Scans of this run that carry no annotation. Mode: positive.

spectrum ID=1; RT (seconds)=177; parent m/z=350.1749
peak;m/z (Th);Relative [%]
1;225.100;14
2;202.106;15
3;182.083;13
4;141.101;23
5;136.073;18
6;120.081;45
7;115.051;21
8;110.072;100
9;86.094;18
10;83.060;16

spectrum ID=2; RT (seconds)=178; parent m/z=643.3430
peak;m/z (Th);Relative [%]
1;387.232;33
2;385.246;31
3;327.133;32
4;326.145;48
5;300.192;100
6;257.123;68
7;240.101;58
8;239.113;36
9;183.150;35
10;169.097;35

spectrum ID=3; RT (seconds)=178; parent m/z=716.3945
peak;m/z (Th);Relative [%]
1;716.390;16
2;428.251;21
3;376.185;21
4;375.185;66
5;313.226;27
6;289.158;21
7;288.154;100
8;244.127;19
9;242.148;45
10;169.097;41

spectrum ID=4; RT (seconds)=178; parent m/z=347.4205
peak;m/z (Th);Relative [%]
1;226.122;20
2;187.108;88
3;175.119;23
4;173.126;24
5;169.097;26
6;156.077;63
7;141.100;24
8;120.080;99
9;110.071;100
10;86.097;25

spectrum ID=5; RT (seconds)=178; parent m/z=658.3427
peak;m/z (Th);Relative [%]
1;658.343;37
2;656.353;10
3;569.292;13
4;401.208;22
5;373.173;29
6;331.199;16
7;269.122;10
8;259.148;16
9;258.145;100
10;185.130;29

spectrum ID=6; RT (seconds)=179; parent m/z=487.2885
peak;m/z (Th);Relative [%]
1;344.197;7
2;246.146;19
3;245.130;61
4;240.100;7
5;239.117;6
6;219.148;8
7;217.134;100
8;147.077;39
9;130.050;12
10;120.081;16

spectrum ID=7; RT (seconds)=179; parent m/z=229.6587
peak;m/z (Th);Relative [%]
1;197.104;100
2;185.106;17
3;180.077;12
4;155.080;18
5;138.059;19
6;127.098;8
7;115.085;12
8;110.071;19
9;86.096;14
10;84.080;12

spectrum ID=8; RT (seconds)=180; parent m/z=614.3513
peak;m/z (Th);Relative [%]
1;313.221;20
2;297.156;19
3;284.163;23
4;274.141;45
5;242.150;27
6;201.123;69
7;187.106;100
8;185.129;28
9;185.091;25
10;157.100;21

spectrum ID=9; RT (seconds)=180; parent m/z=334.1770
peak;m/z (Th);Relative [%]
1;188.070;29
2;157.133;19
3;150.059;100
4;146.059;23
5;133.031;59
6;129.102;19
7;120.081;37
8;104.052;18
9;86.096;60
10;84.044;18

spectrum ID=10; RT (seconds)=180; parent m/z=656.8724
peak;m/z (Th);Relative [%]
1;526.261;36
2;425.217;40
3;401.242;100
4;354.178;30
5;275.134;64
6;258.109;62
7;257.126;69
8;228.134;60
9;147.076;92
10;117.101;26

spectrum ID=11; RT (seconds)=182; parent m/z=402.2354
peak;m/z (Th);Relative [%]
1;256.169;42
2;211.119;73
3;197.129;100
4;146.119;66
5;129.104;34
6;129.066;57
7;128.081;69
8;101.070;38
9;86.094;36
10;84.044;67

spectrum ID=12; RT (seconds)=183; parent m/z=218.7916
peak;m/z (Th);Relative [%]
1;158.098;20
2;156.074;12
3;137.077;13
4;136.076;100
5;129.103;13
6;120.081;25
7;119.052;32
8;110.074;31
9;103.056;15
10;84.081;25

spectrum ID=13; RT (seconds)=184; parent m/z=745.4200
peak;m/z (Th);Relative [%]
1;745.422;100
2;382.206;6
3;376.157;5
4;260.160;10
5;253.169;8
6;248.125;5
7;244.127;7
8;242.150;7
9;226.117;7
10;129.103;6

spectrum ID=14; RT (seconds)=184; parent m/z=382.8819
peak;m/z (Th);Relative [%]
1;270.192;56
2;253.166;91
3;215.140;46
4;156.075;25
5;136.077;33
6;129.104;60
7;120.083;37
8;112.087;24
9;110.071;100
10;84.081;20

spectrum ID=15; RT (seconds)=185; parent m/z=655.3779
peak;m/z (Th);Relative [%]
1;401.238;50
2;383.234;32
3;370.210;32
4;354.183;22
5;352.204;23
6;270.142;27
7;257.125;100
8;187.109;45
9;169.099;25
10;136.074;24

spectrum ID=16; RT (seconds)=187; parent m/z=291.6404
peak;m/z (Th);Relative [%]
1;286.149;28
2;270.143;27
3;269.122;61
4;268.143;100
5;240.146;39
6;209.093;26
7;120.081;78
8;115.089;25
9;112.085;37
10;110.072;43

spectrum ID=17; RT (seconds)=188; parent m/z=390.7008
peak;m/z (Th);Relative [%]
1;293.149;50
2;201.124;54
3;183.150;40
4;183.113;43
5;165.054;26
6;164.074;28
7;136.077;100
8;129.102;35
9;120.081;33
10;110.072;39

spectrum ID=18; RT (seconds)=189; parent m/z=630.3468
peak;m/z (Th);Relative [%]
1;371.194;35
2;258.110;46
3;243.136;24
4;242.152;100
5;240.095;35
6;226.125;16
7;132.103;21
8;131.115;20
9;129.103;23
10;120.080;24

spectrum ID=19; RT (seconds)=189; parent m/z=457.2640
peak;m/z (Th);Relative [%]
1;344.165;41
2;242.151;87
3;224.140;44
4;215.142;55
5;214.155;100
6;211.148;44
7;197.128;43
8;196.146;51
9;183.148;39
10;129.103;54

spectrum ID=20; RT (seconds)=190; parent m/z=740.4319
peak;m/z (Th);Relative [%]
1;740.433;100
2;651.384;44
3;552.315;60
4;424.258;42
5;356.193;36
6;342.178;30
7;310.212;24
8;243.109;78
9;197.129;76
10;169.133;48

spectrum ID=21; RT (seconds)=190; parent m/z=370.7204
peak;m/z (Th);Relative [%]
1;310.214;25
2;243.113;17
3;228.134;23
4;198.128;16
5;197.130;100
6;185.163;19
7;169.134;84
8;129.101;25
9;120.080;17
10;110.072;34

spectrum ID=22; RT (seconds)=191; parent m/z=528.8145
peak;m/z (Th);Relative [%]
1;260.162;27
2;242.146;22
3;229.154;32
4;228.134;100
5;211.112;43
6;200.140;25
7;197.132;23
8;187.110;33
9;120.080;21
10;117.102;69

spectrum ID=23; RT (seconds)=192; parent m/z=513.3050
peak;m/z (Th);Relative [%]
1;309.147;18
2;230.158;23
3;229.155;100
4;186.087;15
5;183.151;17
6;171.112;26
7;136.077;16
8;129.100;26
9;110.072;16
10;86.096;19

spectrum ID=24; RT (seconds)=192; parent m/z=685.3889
peak;m/z (Th);Relative [%]
1;401.240;100
2;382.211;38
3;285.156;62
4;283.136;32
5;270.146;38
6;252.135;28
7;233.150;45
8;187.110;27
9;169.096;35
10;129.100;26

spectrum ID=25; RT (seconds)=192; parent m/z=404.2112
peak;m/z (Th);Relative [%]
1;219.132;49
2;185.129;28
3;182.082;75
4;169.094;37
5;165.056;58
6;143.081;28
7;136.076;100
8;129.102;34
9;86.097;28
10;84.083;24

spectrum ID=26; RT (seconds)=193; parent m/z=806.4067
peak;m/z (Th);Relative [%]
1;806.414;22
2;457.241;39
3;440.217;16
4;437.205;27
5;370.206;11
6;351.173;16
7;350.172;100
8;344.160;10
9;202.084;11
10;169.097;22

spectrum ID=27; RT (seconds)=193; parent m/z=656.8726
peak;m/z (Th);Relative [%]
1;400.264;31
2;399.261;100
3;285.157;31
4;275.136;45
5;258.109;56
6;228.133;28
7;211.145;38
8;186.089;39
9;183.151;27
10;147.076;38

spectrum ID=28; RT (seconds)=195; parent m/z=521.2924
peak;m/z (Th);Relative [%]
1;314.148;30
2;277.118;48
3;246.146;26
4;243.136;47
5;242.148;62
6;230.116;42
7;200.103;100
8;185.165;30
9;183.077;34
10;129.100;50

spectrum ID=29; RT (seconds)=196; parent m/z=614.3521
peak;m/z (Th);Relative [%]
1;360.190;27
2;323.162;10
3;309.145;11
4;263.143;19
5;255.107;10
6;229.155;100
7;212.106;12
8;185.129;20
9;157.134;19
10;129.103;10

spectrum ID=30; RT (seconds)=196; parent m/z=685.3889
peak;m/z (Th);Relative [%]
1;466.228;23
2;386.204;24
3;301.197;24
4;300.193;100
5;246.147;16
6;211.144;40
7;202.080;16
8;185.129;35
9;183.153;25
10;157.136;15

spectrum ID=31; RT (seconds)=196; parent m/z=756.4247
peak;m/z (Th);Relative [%]
1;756.423;22
2;515.280;24
3;387.224;100
4;371.210;15
5;370.206;50
6;256.134;15
7;243.155;14
8;242.152;51
9;213.128;18
10;185.096;14

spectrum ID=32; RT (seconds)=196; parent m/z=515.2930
peak;m/z (Th);Relative [%]
1;389.191;34
2;270.142;37
3;263.138;33
4;247.129;41
5;229.154;100
6;215.137;86
7;171.149;88
8;136.075;32
9;110.071;37
10;86.095;42

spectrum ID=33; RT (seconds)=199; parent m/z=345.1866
peak;m/z (Th);Relative [%]
1;299.213;43
2;256.177;37
3;228.181;55
4;211.155;33
5;157.108;45
6;136.077;29
7;129.101;25
8;120.079;30
9;110.072;100
10;86.095;33

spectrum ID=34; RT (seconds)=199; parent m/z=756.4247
peak;m/z (Th);Relative [%]
1;756.428;22
2;515.291;28
3;497.280;18
4;388.224;25
5;387.223;100
6;370.209;55
7;257.123;16
8;256.131;15
9;242.151;75
10;185.092;16

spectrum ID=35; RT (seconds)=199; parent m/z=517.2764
peak;m/z (Th);Relative [%]
1;247.130;18
2;221.129;24
3;215.140;100
4;197.130;15
5;159.092;16
6;157.133;16
7;136.075;18
8;129.104;21
9;110.070;35
10;86.096;17

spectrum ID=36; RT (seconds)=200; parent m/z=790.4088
peak;m/z (Th);Relative [%]
1;790.412;49
2;515.272;22
3;492.223;23
4;491.224;70
5;404.193;52
6;387.228;34
7;300.190;100
8;277.137;23
9;276.134;79
10;216.097;39

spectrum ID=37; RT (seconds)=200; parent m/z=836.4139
peak;m/z (Th);Relative [%]
1;836.420;42
2;655.341;48
3;584.301;19
4;535.248;15
5;422.211;34
6;421.209;100
7;416.215;19
8;240.131;17
9;228.138;14
10;189.088;14

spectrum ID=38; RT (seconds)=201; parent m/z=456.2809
peak;m/z (Th);Relative [%]
1;229.153;43
2;211.147;21
3;183.146;36
4;182.081;24
5;156.073;24
6;136.074;49
7;129.101;66
8;120.079;100
9;110.067;21
10;102.054;21

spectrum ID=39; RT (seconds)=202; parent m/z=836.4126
peak;m/z (Th);Relative [%]
1;656.341;14
2;655.340;19
3;637.334;13
4;535.247;20
5;421.207;100
6;416.209;28
7;315.164;17
8;242.144;15
9;240.133;15
10;169.098;17

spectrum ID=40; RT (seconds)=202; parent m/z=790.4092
peak;m/z (Th);Relative [%]
1;790.404;41
2;609.335;16
3;538.303;14
4;491.222;13
5;422.210;15
6;421.209;100
7;370.209;18
8;300.185;15
9;240.134;19
10;228.132;15

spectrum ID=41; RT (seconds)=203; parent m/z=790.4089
peak;m/z (Th);Relative [%]
1;790.415;38
2;609.339;23
3;521.275;16
4;422.211;28
5;421.209;100
6;370.209;29
7;300.192;15
8;256.165;16
9;240.134;28
10;228.132;17

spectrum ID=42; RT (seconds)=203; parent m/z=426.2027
peak;m/z (Th);Relative [%]
1;183.151;16
2;182.080;12
3;137.079;17
4;136.076;58
5;129.102;20
6;120.081;100
7;112.089;11
8;110.071;34
9;103.054;12
10;84.080;15

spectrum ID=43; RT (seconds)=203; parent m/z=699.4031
peak;m/z (Th);Relative [%]
1;699.404;24
2;513.308;26
3;495.292;17
4;382.207;19
5;357.211;30
6;301.149;33
7;298.213;27
8;187.107;100
9;185.130;32
10;183.113;15

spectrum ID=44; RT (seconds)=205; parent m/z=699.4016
peak;m/z (Th);Relative [%]
1;358.220;21
2;357.212;100
3;325.187;15
4;242.150;20
5;226.118;48
6;197.127;21
7;187.109;34
8;185.129;13
9;183.149;16
10;101.070;18

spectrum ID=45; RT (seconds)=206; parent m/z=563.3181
peak;m/z (Th);Relative [%]
1;435.237;29
2;428.253;54
3;329.180;29
4;257.127;26
5;242.152;31
6;218.116;100
7;201.087;26
8;147.075;96
9;136.077;28
10;129.104;31

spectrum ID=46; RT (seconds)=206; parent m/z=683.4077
peak;m/z (Th);Relative [%]
1;594.358;19
2;495.296;30
3;399.262;50
4;382.207;43
5;325.188;39
6;310.213;37
7;285.156;47
8;211.144;100
9;183.148;29
10;171.112;29

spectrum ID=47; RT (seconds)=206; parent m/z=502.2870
peak;m/z (Th);Relative [%]
1;240.094;74
2;239.112;55
3;212.104;42
4;211.120;57
5;197.128;53
6;147.075;54
7;146.093;50
8;129.101;39
9;129.066;100
10;110.072;44

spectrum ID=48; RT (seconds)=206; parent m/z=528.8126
peak;m/z (Th);Relative [%]
1;260.158;15
2;243.134;21
3;242.150;15
4;228.134;100
5;213.157;15
6;211.107;45
7;136.077;26
8;129.101;15
9;117.102;50
10;86.096;15

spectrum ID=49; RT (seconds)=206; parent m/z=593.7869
peak;m/z (Th);Relative [%]
1;591.314;100
2;478.225;61
3;358.214;39
4;300.193;41
5;263.137;60
6;234.109;39
7;217.131;45
8;216.097;33
9;211.146;43
10;183.148;40

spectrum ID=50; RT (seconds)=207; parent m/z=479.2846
peak;m/z (Th);Relative [%]
1;295.158;18
2;185.128;44
3;182.079;18
4;157.133;100
5;136.072;22
6;129.102;26
7;120.081;18
8;110.070;20
9;86.096;27
10;84.080;11

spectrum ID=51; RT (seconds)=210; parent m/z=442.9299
peak;m/z (Th);Relative [%]
1;417.248;51
2;242.148;40
3;216.133;85
4;215.137;37
5;197.127;34
6;183.148;71
7;175.119;100
8;129.102;95
9;115.087;37
10;110.070;60

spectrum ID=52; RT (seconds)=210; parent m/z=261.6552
peak;m/z (Th);Relative [%]
1;181.098;11
2;175.116;22
3;136.075;100
4;120.081;8
5;119.046;8
6;116.069;8
7;86.096;10
8;86.028;8
9;85.027;35
10;84.080;10

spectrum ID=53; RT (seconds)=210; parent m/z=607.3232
peak;m/z (Th);Relative [%]
1;391.197;34
2;344.180;20
3;320.158;16
4;245.130;18
5;244.128;100
6;217.116;41
7;215.137;15
8;201.118;9
9;187.143;12
10;147.076;12

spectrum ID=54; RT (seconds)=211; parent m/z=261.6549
peak;m/z (Th);Relative [%]
1;175.118;27
2;137.079;13
3;136.075;100
4;120.079;7
5;119.047;10
6;112.085;13
7;110.066;8
8;91.054;8
9;85.027;12
10;84.080;11

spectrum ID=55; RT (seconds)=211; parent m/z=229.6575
peak;m/z (Th);Relative [%]
1;214.129;24
2;198.103;13
3;197.103;100
4;185.104;9
5;180.076;10
6;156.086;9
7;155.083;21
8;138.058;31
9;115.087;16
10;112.087;18

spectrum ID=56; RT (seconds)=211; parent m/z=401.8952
peak;m/z (Th);Relative [%]
1;244.163;24
2;201.115;23
3;173.128;100
4;169.096;31
5;143.115;25
6;136.075;47
7;129.102;80
8;120.079;35
9;110.069;32
10;86.096;27

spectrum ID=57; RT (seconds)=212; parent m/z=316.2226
peak;m/z (Th);Relative [%]
1;188.071;100
2;146.060;68
3;132.101;17
4;132.081;38
5;129.101;26
6;120.080;18
7;118.066;28
8;110.070;58
9;103.052;21
10;86.095;41

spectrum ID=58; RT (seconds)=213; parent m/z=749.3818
peak;m/z (Th);Relative [%]
1;749.379;40
2;522.257;30
3;436.226;28
4;435.222;100
5;417.213;23
6;350.171;31
7;315.164;23
8;270.145;20
9;267.133;32
10;169.095;30

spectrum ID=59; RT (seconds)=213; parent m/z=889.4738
peak;m/z (Th);Relative [%]
1;889.467;100
2;708.396;26
3;535.255;36
4;470.294;47
5;469.271;44
6;452.259;22
7;422.212;18
8;421.209;85
9;420.185;21
10;354.181;38

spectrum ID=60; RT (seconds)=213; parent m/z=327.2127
peak;m/z (Th);Relative [%]
1;197.105;53
2;173.127;17
3;155.080;19
4;136.079;18
5;129.101;46
6;120.078;17
7;115.087;17
8;112.087;31
9;110.071;100
10;84.079;35

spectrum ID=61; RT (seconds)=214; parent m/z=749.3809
peak;m/z (Th);Relative [%]
1;749.383;42
2;521.235;25
3;436.225;30
4;435.221;100
5;350.169;59
6;300.192;26
7;282.179;30
8;270.146;33
9;267.131;30
10;169.097;35

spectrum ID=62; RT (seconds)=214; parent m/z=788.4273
peak;m/z (Th);Relative [%]
1;713.404;16
2;547.290;29
3;420.236;18
4;419.228;100
5;371.213;15
6;370.208;60
7;344.201;12
8;245.130;33
9;242.149;54
10;217.132;12

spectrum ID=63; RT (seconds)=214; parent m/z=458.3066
peak;m/z (Th);Relative [%]
1;229.156;52
2;197.103;100
3;185.128;39
4;155.118;39
5;155.079;34
6;147.044;47
7;136.076;59
8;129.102;52
9;110.071;32
10;86.097;33

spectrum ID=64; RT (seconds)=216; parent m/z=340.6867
peak;m/z (Th);Relative [%]
1;226.117;36
2;209.094;24
3;185.165;27
4;183.149;22
5;175.116;15
6;173.130;37
7;136.077;22
8;129.102;100
9;120.081;65
10;110.072;19

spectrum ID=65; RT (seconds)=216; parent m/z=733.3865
peak;m/z (Th);Relative [%]
1;568.316;17
2;497.268;16
3;405.211;100
4;354.174;19
5;329.182;23
6;311.170;14
7;240.136;33
8;212.103;22
9;169.098;22
10;141.104;14

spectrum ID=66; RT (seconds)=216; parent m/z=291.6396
peak;m/z (Th);Relative [%]
1;286.151;20
2;269.124;83
3;268.139;73
4;251.115;20
5;240.147;49
6;209.091;35
7;181.094;20
8;120.080;100
9;112.086;29
10;110.073;18

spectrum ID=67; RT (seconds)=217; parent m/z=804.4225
peak;m/z (Th);Relative [%]
1;804.423;42
2;515.284;13
3;404.191;30
4;402.240;19
5;401.241;100
6;383.229;21
7;290.150;19
8;270.145;15
9;233.151;17
10;219.114;15

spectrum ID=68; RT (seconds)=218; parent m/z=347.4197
peak;m/z (Th);Relative [%]
1;258.096;9
2;225.095;9
3;169.096;15
4;156.076;58
5;141.103;12
6;129.102;14
7;120.081;67
8;110.071;100
9;103.055;10
10;84.081;9

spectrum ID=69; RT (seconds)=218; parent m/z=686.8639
peak;m/z (Th);Relative [%]
1;522.238;16
2;521.236;100
3;504.213;13
4;424.184;15
5;393.178;33
6;375.166;17
7;261.119;39
8;147.077;33
9;136.074;13
10;129.102;14

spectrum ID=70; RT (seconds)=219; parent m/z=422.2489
peak;m/z (Th);Relative [%]
1;360.223;31
2;325.187;31
3;257.122;36
4;240.098;62
5;230.113;37
6;197.128;32
7;129.101;100
8;110.071;49
9;101.070;31
10;86.096;71

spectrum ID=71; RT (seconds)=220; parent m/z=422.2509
peak;m/z (Th);Relative [%]
1;325.188;58
2;257.125;85
3;240.099;76
4;239.114;57
5;197.128;59
6;136.073;55
7;129.101;100
8;120.080;54
9;101.072;45
10;86.097;54

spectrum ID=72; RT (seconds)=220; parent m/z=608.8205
peak;m/z (Th);Relative [%]
1;479.237;30
2;478.231;100
3;368.160;27
4;279.131;23
5;257.118;24
6;245.120;44
7;242.147;24
8;234.108;100
9;147.074;68
10;130.053;23

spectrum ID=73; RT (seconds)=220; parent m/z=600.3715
peak;m/z (Th);Relative [%]
1;370.208;43
2;353.182;54
3;352.198;44
4;325.184;23
5;257.123;97
6;240.098;100
7;239.114;67
8;211.119;37
9;146.093;66
10;129.065;32

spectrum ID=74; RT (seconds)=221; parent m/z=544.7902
peak;m/z (Th);Relative [%]
1;498.267;33
2;478.226;57
3;257.122;33
4;245.125;48
5;242.150;57
6;234.107;100
7;217.131;33
8;217.080;50
9;147.075;71
10;129.104;31

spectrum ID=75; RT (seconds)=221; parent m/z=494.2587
peak;m/z (Th);Relative [%]
1;216.133;29
2;215.135;34
3;201.124;37
4;185.088;22
5;183.147;24
6;173.127;26
7;136.074;37
8;129.102;100
9;86.095;27
10;84.079;30

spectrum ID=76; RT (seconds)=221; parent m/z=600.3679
peak;m/z (Th);Relative [%]
1;353.187;52
2;352.198;46
3;325.182;32
4;257.123;100
5;240.099;90
6;239.115;68
7;212.103;59
8;146.090;36
9;129.101;56
10;129.065;35

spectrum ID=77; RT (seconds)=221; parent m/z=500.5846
peak;m/z (Th);Relative [%]
1;423.232;26
2;362.157;21
3;255.143;26
4;169.098;21
5;157.132;34
6;156.076;100
7;136.076;30
8;129.102;62
9;120.080;26
10;110.071;84

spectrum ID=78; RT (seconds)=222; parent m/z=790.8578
peak;m/z (Th);Relative [%]
1;790.866;16
2;540.253;18
3;539.251;100
4;371.230;12
5;362.208;28
6;301.193;10
7;300.191;67
8;215.137;51
9;211.142;10
10;187.144;28

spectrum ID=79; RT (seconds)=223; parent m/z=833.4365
peak;m/z (Th);Relative [%]
1;758.406;17
2;645.322;14
3;527.323;16
4;435.188;38
5;400.263;22
6;399.259;100
7;324.222;14
8;307.130;23
9;211.144;39
10;183.150;22

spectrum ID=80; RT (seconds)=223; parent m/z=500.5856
peak;m/z (Th);Relative [%]
1;229.156;26
2;226.114;26
3;207.111;23
4;201.124;25
5;199.177;23
6;156.077;50
7;136.076;42
8;129.101;100
9;110.071;83
10;86.096;45

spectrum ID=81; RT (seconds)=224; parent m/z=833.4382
peak;m/z (Th);Relative [%]
1;833.442;20
2;758.403;16
3;435.189;46
4;400.261;22
5;399.259;100
6;324.224;20
7;307.127;25
8;279.132;19
9;211.144;54
10;183.148;22

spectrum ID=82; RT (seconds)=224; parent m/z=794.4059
peak;m/z (Th);Relative [%]
1;541.250;7
2;540.255;33
3;539.250;100
4;442.195;9
5;362.204;5
6;300.191;13
7;215.139;21
8;211.144;9
9;187.143;20
10;183.149;6

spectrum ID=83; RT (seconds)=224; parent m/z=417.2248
peak;m/z (Th);Relative [%]
1;279.136;20
2;226.118;23
3;181.098;20
4;175.114;21
5;143.116;20
6;136.075;49
7;129.102;100
8;120.079;34
9;110.071;52
10;86.096;50

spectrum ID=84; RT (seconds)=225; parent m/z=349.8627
peak;m/z (Th);Relative [%]
1;212.144;15
2;199.108;18
3;176.119;14
4;170.092;40
5;143.120;15
6;136.079;16
7;129.103;100
8;120.081;76
9;110.070;94
10;84.080;30

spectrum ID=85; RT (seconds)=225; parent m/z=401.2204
peak;m/z (Th);Relative [%]
1;209.100;47
2;166.088;26
3;143.117;72
4;136.075;31
5;133.060;28
6;129.103;100
7;120.081;71
8;110.070;95
9;86.095;28
10;84.079;37

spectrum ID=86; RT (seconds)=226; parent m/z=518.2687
peak;m/z (Th);Relative [%]
1;240.136;25
2;215.138;34
3;201.123;35
4;187.085;25
5;171.113;25
6;147.076;23
7;136.075;93
8;129.102;100
9;120.080;24
10;110.071;52

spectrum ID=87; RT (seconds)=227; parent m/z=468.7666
peak;m/z (Th);Relative [%]
1;394.184;100
2;377.156;56
3;376.171;43
4;242.149;37
5;203.138;38
6;186.088;39
7;132.101;78
8;129.102;53
9;120.080;33
10;110.071;65

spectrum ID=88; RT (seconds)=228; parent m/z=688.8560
peak;m/z (Th);Relative [%]
1;622.278;41
2;451.216;19
3;381.186;28
4;380.181;100
5;357.180;23
6;201.121;17
7;199.109;18
8;185.165;19
9;182.079;26
10;129.100;23

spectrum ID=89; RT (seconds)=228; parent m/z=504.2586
peak;m/z (Th);Relative [%]
1;243.134;38
2;229.158;34
3;187.145;50
4;169.097;36
5;157.132;42
6;147.113;35
7;129.103;96
8;120.080;51
9;110.072;100
10;86.095;31

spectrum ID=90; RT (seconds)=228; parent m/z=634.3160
peak;m/z (Th);Relative [%]
1;632.346;46
2;517.274;45
3;392.216;100
4;355.166;53
5;350.169;45
6;244.129;66
7;242.150;53
8;227.170;44
9;201.122;57
10;129.102;68

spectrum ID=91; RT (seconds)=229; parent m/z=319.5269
peak;m/z (Th);Relative [%]
1;251.150;62
2;234.125;30
3;233.138;19
4;223.157;24
5;183.150;22
6;178.131;20
7;156.077;75
8;129.103;19
9;120.080;41
10;110.071;100

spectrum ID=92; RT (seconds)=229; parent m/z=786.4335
peak;m/z (Th);Relative [%]
1;786.443;41
2;673.355;27
3;585.342;29
4;584.343;100
5;471.259;50
6;443.260;21
7;358.178;16
8;315.142;16
9;211.144;44
10;183.148;26

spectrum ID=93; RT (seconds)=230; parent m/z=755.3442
peak;m/z (Th);Relative [%]
1;412.198;26
2;377.187;24
3;376.189;33
4;362.209;28
5;310.139;30
6;286.154;20
7;229.156;100
8;215.139;53
9;187.143;58
10;147.079;18

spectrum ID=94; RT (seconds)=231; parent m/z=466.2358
peak;m/z (Th);Relative [%]
1;253.130;40
2;235.120;23
3;207.112;38
4;159.080;15
5;156.077;50
6;136.074;25
7;131.080;16
8;129.101;72
9;120.080;100
10;110.071;34

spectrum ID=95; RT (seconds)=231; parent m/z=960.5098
peak;m/z (Th);Relative [%]
1;960.510;49
2;612.350;29
3;611.350;100
4;594.322;17
5;583.347;16
6;498.269;26
7;463.257;13
8;370.210;16
9;350.169;22
10;257.125;15

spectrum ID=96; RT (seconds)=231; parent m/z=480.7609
peak;m/z (Th);Relative [%]
1;370.209;58
2;350.168;48
3;257.123;52
4;245.123;52
5;242.146;52
6;217.132;44
7;136.075;42
8;129.101;100
9;120.079;71
10;110.069;45

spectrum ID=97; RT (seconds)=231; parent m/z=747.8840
peak;m/z (Th);Relative [%]
1;747.886;100
2;535.227;70
3;456.282;30
4;404.198;34
5;376.187;56
6;284.154;46
7;266.144;31
8;215.140;35
9;185.090;53
10;147.074;44

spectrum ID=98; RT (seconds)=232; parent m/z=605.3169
peak;m/z (Th);Relative [%]
1;605.325;17
2;423.235;26
3;314.204;21
4;255.143;16
5;213.158;45
6;187.141;14
7;186.167;13
8;185.164;100
9;156.076;90
10;110.069;17

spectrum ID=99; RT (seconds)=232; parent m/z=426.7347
peak;m/z (Th);Relative [%]
1;308.172;25
2;213.156;23
3;195.082;22
4;185.163;52
5;159.092;21
6;136.075;51
7;129.100;100
8;120.080;34
9;110.070;52
10;86.095;24

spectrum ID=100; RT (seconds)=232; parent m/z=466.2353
peak;m/z (Th);Relative [%]
1;322.210;73
2;292.203;76
3;253.128;58
4;234.110;58
5;204.101;44
6;177.053;65
7;156.074;44
8;136.075;96
9;129.101;100
10;120.080;77

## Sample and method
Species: Mus musculus
Instrument: maXis
Preparation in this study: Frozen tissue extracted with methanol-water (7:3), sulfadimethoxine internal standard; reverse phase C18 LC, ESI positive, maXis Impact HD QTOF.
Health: healthy
Extract: methanol-water (7:3)
Treatment: gavage of Glycocholic acid
Material: stomach
Background: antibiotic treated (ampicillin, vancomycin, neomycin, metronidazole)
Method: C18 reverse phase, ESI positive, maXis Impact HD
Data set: Antibiotic Mice All Tissue
Tags: Antibiotics, Bile Acids, Mice tissue
